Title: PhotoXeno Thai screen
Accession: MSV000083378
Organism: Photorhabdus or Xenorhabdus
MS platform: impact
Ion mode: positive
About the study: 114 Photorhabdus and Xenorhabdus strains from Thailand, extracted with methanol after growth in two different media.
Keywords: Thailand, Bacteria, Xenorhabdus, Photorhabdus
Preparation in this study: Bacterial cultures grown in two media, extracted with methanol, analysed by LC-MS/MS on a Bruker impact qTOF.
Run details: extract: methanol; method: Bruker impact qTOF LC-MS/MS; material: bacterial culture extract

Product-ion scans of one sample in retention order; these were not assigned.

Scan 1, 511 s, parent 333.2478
{"MZ": [114.0903, 150.1291, 185.1638, 196.1344, 220.1675, 239.0277, 276.7088, 317.0744, 318.0777, 326.2432], "RelativeIntensity": [125, 85, 84, 82, 249, 135, 133, 1000, 220, 278]}

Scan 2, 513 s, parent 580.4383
{"MZ": [102.0663, 117.0900, 124.0799, 133.0854, 144.0763, 146.0933, 155.0988, 166.0895, 168.1070, 177.1119], "RelativeIntensity": [782, 119, 721, 1000, 160, 296, 140, 136, 98, 280]}

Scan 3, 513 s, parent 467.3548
{"MZ": [102.0668, 124.0798, 129.1025, 130.0857, 133.0846, 147.1124, 170.1529, 246.1814, 298.2739, 326.2674], "RelativeIntensity": [174, 107, 288, 665, 188, 1000, 115, 109, 432, 115]}

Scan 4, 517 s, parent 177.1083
{"MZ": [95.0456, 99.0547, 101.0022, 103.0544, 111.0050, 117.0557, 117.0702, 118.0655, 130.0649, 142.9759], "RelativeIntensity": [149, 144, 1000, 144, 149, 274, 178, 178, 149, 144]}

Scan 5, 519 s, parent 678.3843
{"MZ": [102.0664, 117.0900, 124.0800, 133.0853, 144.0759, 146.0936, 166.0906, 168.1077, 177.1119, 188.1039], "RelativeIntensity": [667, 133, 619, 1000, 228, 273, 196, 141, 318, 132]}

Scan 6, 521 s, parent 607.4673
{"MZ": [100.1112, 102.0662, 124.0800, 133.0852, 144.0764, 146.0935, 155.0983, 166.0900, 177.1121, 354.2751], "RelativeIntensity": [294, 412, 573, 1000, 237, 387, 181, 179, 475, 274]}

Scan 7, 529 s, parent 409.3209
{"MZ": [95.0848, 100.1116, 177.1030, 205.0966, 382.7997, 391.8059, 400.3190, 400.8192, 401.3224, 409.3242], "RelativeIntensity": [176, 145, 150, 297, 135, 198, 1000, 431, 134, 978]}

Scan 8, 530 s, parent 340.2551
{"MZ": [100.1107, 114.0917, 129.0992, 131.0010, 185.1647, 187.0399, 227.1776, 264.0961, 326.2389, 340.2592], "RelativeIntensity": [756, 756, 1000, 465, 520, 653, 575, 457, 874, 575]}

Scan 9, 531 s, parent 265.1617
{"MZ": [106.0639, 115.0533, 116.0560, 158.0598, 178.0789, 190.0769, 191.0857, 192.0912, 193.1009, 219.0812], "RelativeIntensity": [129, 1000, 93, 112, 323, 95, 336, 149, 128, 115]}

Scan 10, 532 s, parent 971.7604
{"MZ": [102.0667, 117.0906, 133.0854, 144.0758, 147.1120, 177.1125, 486.3879, 530.3611, 552.3461, 703.8730], "RelativeIntensity": [379, 287, 698, 264, 254, 367, 1000, 536, 262, 289]}

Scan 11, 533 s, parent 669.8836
{"MZ": [102.0662, 117.0902, 124.0800, 133.0854, 146.0930, 155.0989, 166.0902, 177.1122, 356.2178, 469.3021], "RelativeIntensity": [488, 209, 624, 1000, 353, 188, 214, 570, 501, 345]}

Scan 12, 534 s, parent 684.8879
{"MZ": [102.0664, 117.0901, 124.0801, 133.0851, 146.0936, 177.1122, 253.1546, 271.1654, 370.2332, 483.3161], "RelativeIntensity": [532, 253, 566, 1000, 360, 607, 479, 278, 868, 412]}

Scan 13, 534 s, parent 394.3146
{"MZ": [95.0848, 100.1109, 109.1000, 144.0803, 165.1020, 166.1051, 193.0976, 210.1235, 222.1223, 368.2909], "RelativeIntensity": [225, 917, 128, 79, 1000, 100, 132, 159, 69, 87]}

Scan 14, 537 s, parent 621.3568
{"MZ": [100.1110, 102.0664, 117.0903, 124.0800, 133.0849, 144.0761, 146.0931, 155.0984, 166.0904, 177.1121], "RelativeIntensity": [276, 840, 317, 607, 1000, 176, 373, 174, 217, 388]}

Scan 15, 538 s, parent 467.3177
{"MZ": [100.1113, 102.0664, 114.0901, 129.1025, 133.0843, 142.0857, 196.1326, 241.1555, 354.2388, 467.3225], "RelativeIntensity": [444, 201, 681, 171, 218, 1000, 396, 225, 882, 409]}

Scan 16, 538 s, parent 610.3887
{"MZ": [99.0794, 102.0664, 117.0904, 124.0797, 133.0852, 144.0763, 146.0930, 166.0904, 177.1124, 610.3935], "RelativeIntensity": [73, 407, 118, 399, 649, 137, 160, 138, 238, 1000]}

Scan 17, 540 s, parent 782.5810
{"MZ": [99.0792, 100.1105, 102.0665, 117.0902, 133.0853, 144.0758, 146.0935, 177.1130, 368.2917, 495.3889], "RelativeIntensity": [242, 769, 432, 244, 1000, 307, 232, 446, 614, 257]}

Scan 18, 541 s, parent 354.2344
{"MZ": [100.0381, 103.0534, 105.0324, 114.0901, 131.0485, 142.0852, 166.0768, 167.0819, 181.1007, 209.0937], "RelativeIntensity": [245, 1000, 480, 653, 368, 420, 374, 177, 700, 173]}

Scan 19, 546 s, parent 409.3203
{"MZ": [100.1108, 119.0846, 220.1673, 227.1750, 283.7177, 284.2195, 326.2440, 347.2677, 347.7690, 400.3199], "RelativeIntensity": [1000, 229, 284, 416, 637, 251, 491, 451, 235, 264]}

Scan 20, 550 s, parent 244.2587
{"MZ": [97.1021, 98.0598, 105.0690, 115.0554, 120.0801, 154.0728, 172.1135, 226.2527, 227.2570, 242.1178], "RelativeIntensity": [187, 336, 177, 163, 583, 208, 170, 1000, 251, 258]}

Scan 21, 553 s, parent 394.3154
{"MZ": [104.0519, 117.0692, 129.0697, 131.0845, 133.0311, 150.0577, 151.0609, 211.1480, 246.1850, 330.2061], "RelativeIntensity": [735, 157, 96, 359, 456, 1000, 80, 98, 86, 103]}

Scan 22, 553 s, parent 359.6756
{"MZ": [100.1107, 104.0522, 109.0996, 129.1014, 130.0859, 133.0309, 147.1124, 150.0570, 168.1384, 220.0890], "RelativeIntensity": [395, 263, 222, 258, 1000, 470, 376, 494, 328, 214]}

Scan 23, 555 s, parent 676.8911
{"MZ": [102.0664, 117.0902, 124.0800, 133.0855, 144.0768, 146.0929, 155.0984, 177.1121, 253.1546, 370.2336], "RelativeIntensity": [431, 192, 470, 1000, 186, 344, 194, 474, 205, 251]}

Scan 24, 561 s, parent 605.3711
{"MZ": [102.0664, 117.0905, 124.0797, 133.0854, 146.0930, 177.1119, 342.2020, 354.2381, 368.2540, 481.3377], "RelativeIntensity": [532, 257, 596, 1000, 371, 460, 297, 250, 484, 405]}

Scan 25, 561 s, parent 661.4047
{"MZ": [102.0667, 117.0903, 124.0800, 133.0851, 144.0764, 146.0926, 155.0987, 166.0901, 168.1077, 177.1122], "RelativeIntensity": [588, 198, 626, 1000, 153, 196, 143, 175, 111, 312]}

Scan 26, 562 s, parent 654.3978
{"MZ": [102.0662, 117.0900, 124.0801, 133.0854, 144.0766, 146.0935, 155.0985, 168.1074, 177.1119, 225.1226], "RelativeIntensity": [627, 161, 531, 1000, 183, 327, 148, 144, 356, 128]}

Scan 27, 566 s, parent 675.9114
{"MZ": [115.0535, 187.0390, 203.0855, 219.0804, 231.0807, 247.0755, 265.0860, 266.0896, 293.0809, 339.1225], "RelativeIntensity": [131, 366, 325, 640, 367, 132, 1000, 163, 512, 390]}

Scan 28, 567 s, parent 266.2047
{"MZ": [115.0535, 131.0490, 159.0456, 165.0697, 189.0695, 190.0795, 191.0853, 192.0900, 203.0850, 219.0806], "RelativeIntensity": [597, 84, 97, 106, 97, 85, 1000, 201, 101, 133]}

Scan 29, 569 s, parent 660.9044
{"MZ": [102.0663, 124.0797, 129.1013, 133.0853, 146.0927, 177.1121, 239.1390, 328.2223, 356.2176, 469.3016], "RelativeIntensity": [401, 611, 216, 1000, 369, 460, 232, 354, 837, 531]}

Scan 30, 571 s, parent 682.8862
{"MZ": [99.0797, 102.0664, 117.0901, 124.0800, 133.0853, 146.0934, 155.0987, 177.1123, 221.1383, 682.8915], "RelativeIntensity": [206, 437, 209, 472, 1000, 294, 185, 505, 183, 206]}
